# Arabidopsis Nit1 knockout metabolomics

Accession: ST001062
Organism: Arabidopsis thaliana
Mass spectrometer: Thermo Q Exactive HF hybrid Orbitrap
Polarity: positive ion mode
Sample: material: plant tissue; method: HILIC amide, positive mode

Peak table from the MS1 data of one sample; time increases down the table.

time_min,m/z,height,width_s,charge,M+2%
9.15,70.0289,5.5e5,5,-,-
9.15,189.8760,5.4e5,3,-,-
9.16,331.1116,1.6e6,2,-,-
9.16,178.0087,8.2e5,5,-,-
9.16,310.1330,7.1e5,2,-,-
9.16,188.4480,5.9e5,3,-,-
9.17,244.1659,1.5e6,2,-,-
9.17,205.1551,8.6e5,3,-,-
9.17,101.0792,5.5e5,58,-,-
9.17,123.5943,3.2e6,3,-,-
9.17,274.1876,1.1e6,3,-,-
9.18,189.1700,4.9e6,5,1,-
9.18,550.1984,2.6e6,3,1,-
9.18,455.1165,2.4e6,4,1,11
9.18,219.1455,1.2e6,3,-,-
9.19,505.2609,3.9e6,3,1,5
9.20,88.0758,4.9e6,5,-,-
9.20,256.0852,1.9e6,3,1,-
9.20,434.1872,1.9e6,3,1,-
9.20,102.0551,1.7e6,13,-,-
9.20,331.1503,6.8e5,4,-,-
9.21,189.1349,3.5e6,3,1,-
9.21,276.1194,1.5e6,3,-,-
9.21,317.2187,6.0e5,2,-,-
9.22,184.0278,8.8e5,3,-,-
9.22,214.0803,7.7e5,33,-,-
9.23,174.0763,3.2e6,2,1,-
9.23,275.2082,7.3e5,4,-,-
9.23,128.0707,6.6e5,11,-,-
9.23,360.0705,8.6e5,5,1,35
9.24,88.0758,4.9e6,5,-,-
9.24,344.1950,1.6e6,3,1,-
9.24,216.0950,5.6e5,16,-,-
9.26,275.1353,2.7e6,2,-,-
9.26,110.0714,2.1e6,1,-,-
9.26,125.0000,6.0e5,15,-,-
9.26,222.0294,1.0e6,5,-,-
9.26,214.1021,7.5e5,6,-,-
9.26,257.1975,7.0e5,2,-,-
9.26,77.0390,6.6e5,8,-,-
9.26,431.2619,6.3e5,2,-,-
9.27,206.0555,3.1e6,8,-,-
9.27,358.1854,8.1e5,3,-,-
9.28,118.0864,3.3e6,9,-,-
9.28,157.0745,9.2e5,3,-,-
9.28,339.1433,7.4e5,3,-,-
9.28,144.1022,6.1e5,2,-,-
9.28,103.0584,1.5e6,1,-,-
9.28,389.1217,9.0e5,7,-,-
9.28,178.0589,8.0e5,5,-,-
9.30,189.1707,7.0e5,3,-,-
9.31,347.1404,4.6e6,3,1,-
9.31,103.0584,3.5e6,4,1,-
9.31,327.1409,1.4e6,2,-,-
9.31,74.0237,8.9e5,4,-,-
9.31,90.0551,6.9e5,31,-,-
9.32,165.0737,1.5e6,4,-,-
9.32,74.0601,1.5e6,6,-,-
9.33,74.0965,2.5e6,9,-,-
9.35,110.0714,3.9e6,4,-,-
9.35,548.1721,1.7e6,3,1,-
9.35,147.0765,1.3e6,2,-,-
9.36,343.1238,4.1e6,3,1,-
9.36,476.1614,3.3e6,3,1,-
9.36,381.0797,2.2e6,3,1,-
9.36,707.2225,1.5e6,2,1,-
9.36,181.0709,8.3e5,3,-,-
9.36,184.0861,5.7e5,9,-,-
9.37,388.1816,2.5e6,3,1,-
9.38,141.0005,2.1e6,58,-,-
9.38,184.0660,8.8e5,9,-,-
9.38,214.1021,8.6e5,14,-,-
9.38,77.0390,6.9e5,6,-,-
9.40,118.0864,3.5e6,7,-,-
9.40,373.2448,7.0e5,2,-,-
9.40,187.1261,6.1e5,3,-,-
9.40,349.2311,4.0e6,2,1,26
9.40,116.0708,1.5e6,8,1,-
9.40,158.0926,8.6e5,3,-,-
9.40,338.1861,6.6e5,1,-,-
9.41,176.1162,4.2e6,3,-,-
9.41,197.1012,9.8e5,3,-,-
9.41,130.0977,8.9e5,3,-,-
9.42,205.1299,1.1e6,3,-,-
9.43,146.1653,4.5e6,10,-,-
9.44,88.0758,5.0e6,10,-,-
9.45,134.0449,2.8e6,11,-,-
9.46,527.1590,1.5e6,2,1,-
9.46,147.0766,1.4e6,9,-,-
9.46,522.2037,1.2e6,3,1,-
9.47,74.0966,2.6e6,5,-,-
9.47,779.7692,1.0e6,3,3,-
9.48,779.9365,1.2e6,3,3,-
9.48,214.0994,6.1e5,5,-,-
9.49,84.0809,2.4e6,2,1,-
9.49,115.0868,1.6e6,3,-,-
9.49,330.1792,1.1e6,2,1,-
9.49,169.0948,9.7e5,2,-,-
9.49,129.1023,9.3e5,3,-,-
9.50,102.0551,3.1e6,5,-,-
9.51,411.2719,4.1e6,3,1,3
9.52,109.0286,9.6e5,3,1,-
9.52,283.0193,6.7e5,3,-,-
9.53,244.0931,3.7e6,2,1,-
9.53,118.0864,3.4e6,13,-,-
9.53,293.2339,8.5e5,4,1,-
9.53,318.2027,6.1e5,2,-,-
9.53,316.1637,7.1e5,3,-,-
9.54,115.0868,3.3e6,3,1,-
9.54,70.0653,7.6e5,3,-,-
9.56,203.1029,3.4e6,3,1,-
9.56,301.2238,1.9e6,4,1,-
9.56,216.2072,8.4e5,9,1,-
9.57,74.0966,2.2e6,3,-,-
9.58,147.0765,1.5e6,4,-,-
9.58,264.1920,1.3e6,3,1,-
9.59,204.1345,1.6e6,2,1,-
9.59,84.0445,1.2e6,3,-,-
9.59,459.1703,6.1e5,2,-,-
9.59,522.2033,6.0e5,2,1,-
9.60,130.0500,2.7e6,7,-,-
9.60,293.1822,1.7e6,4,1,-
9.61,276.1669,1.0e6,2,-,-
9.62,218.0721,1.1e6,2,2,-
9.64,102.0551,1.7e6,9,-,-
9.64,260.0533,1.1e6,2,1,-
9.64,250.0938,6.6e5,3,-,-
9.64,136.0619,5.3e5,4,-,-
9.64,304.1871,1.1e6,3,1,-
9.64,298.0971,6.0e5,3,-,-
9.65,77.0390,6.4e5,23,-,-
9.66,365.1058,1.1e6,4,1,-
9.66,360.1504,6.9e5,3,1,-
9.67,232.1407,5.9e5,2,-,-
9.67,118.0864,3.3e6,11,1,-
9.67,262.1037,8.2e5,2,-,-
9.68,74.0965,2.7e6,15,-,-
9.68,116.0707,8.5e5,9,-,-
9.69,211.0644,8.6e5,3,2,-
9.69,296.0299,6.0e5,4,-,-
9.70,118.0652,1.8e6,5,-,-
9.70,184.9858,6.5e5,12,-,-
9.71,130.0500,2.6e6,6,1,-
9.71,302.1172,7.8e5,3,1,-
9.71,204.1344,7.2e5,3,1,-
9.71,276.1556,5.5e5,5,-,-
9.73,130.0500,2.5e6,2,-,-
9.73,259.1477,5.7e5,18,-,-
9.74,134.0449,1.1e6,4,-,-
9.74,214.0776,7.7e5,28,-,-
9.74,337.1721,6.9e5,6,1,-
9.75,289.1623,6.2e5,2,-,-
9.76,147.0765,1.5e6,8,1,-
9.76,84.0445,1.2e6,6,-,-
9.76,424.1024,7.6e5,2,1,-
9.76,102.1278,7.3e5,4,-,-
9.77,298.1877,4.1e6,3,1,-
9.77,130.0500,2.6e6,4,-,-
9.77,304.1507,2.2e6,5,1,-
9.77,379.0852,1.9e6,2,1,-
9.78,374.1297,2.9e6,2,1,-
9.78,102.0551,1.3e6,4,-,-
9.78,277.1398,6.7e5,2,-,-
9.78,502.1165,2.4e6,2,-,-
9.80,129.1387,3.2e6,3,1,-
9.80,160.1810,2.1e6,2,1,-
9.80,112.1122,1.2e6,3,-,-
9.80,243.2182,8.3e5,3,-,-
9.80,291.2216,6.9e5,2,-,-
9.80,241.0157,6.7e5,7,-,-
9.81,83.5362,4.3e6,2,-,-
9.81,155.0301,2.6e6,10,-,-
9.81,170.0462,2.3e6,9,-,-
9.81,124.0413,1.4e6,6,-,-
9.81,193.0627,9.5e5,4,-,-
9.81,583.8950,9.5e5,4,-,-
9.81,610.8888,7.9e5,6,-,-
9.81,240.9532,6.1e5,3,-,-
9.81,453.9484,6.0e5,5,-,-
9.81,313.9696,5.9e5,3,-,-
9.82,338.9708,4.5e6,6,-,-
9.82,339.9668,4.2e6,6,1,16
9.82,286.9587,3.7e6,6,-,-
9.82,400.9392,2.8e6,6,-,-
9.82,314.9536,2.8e6,7,-,-
9.82,410.9235,2.8e6,5,-,-
9.82,332.9642,1.9e6,7,-,-
9.82,296.9430,1.7e6,6,-,-
9.82,401.9403,1.7e6,6,-,-
9.82,288.9559,1.6e6,5,-,-
9.82,402.9367,1.5e6,6,-,-
9.82,412.9210,1.4e6,5,-,-
9.82,516.9175,1.3e6,4,1,16
9.82,411.9245,1.3e6,6,-,-
9.82,496.9090,1.2e6,6,-,-
9.82,382.9284,1.2e6,5,-,-
9.82,498.9073,1.2e6,6,-,-
9.82,468.9140,1.2e6,6,-,-
9.82,316.9510,1.1e6,7,-,-
9.82,328.9861,1.0e6,5,-,-
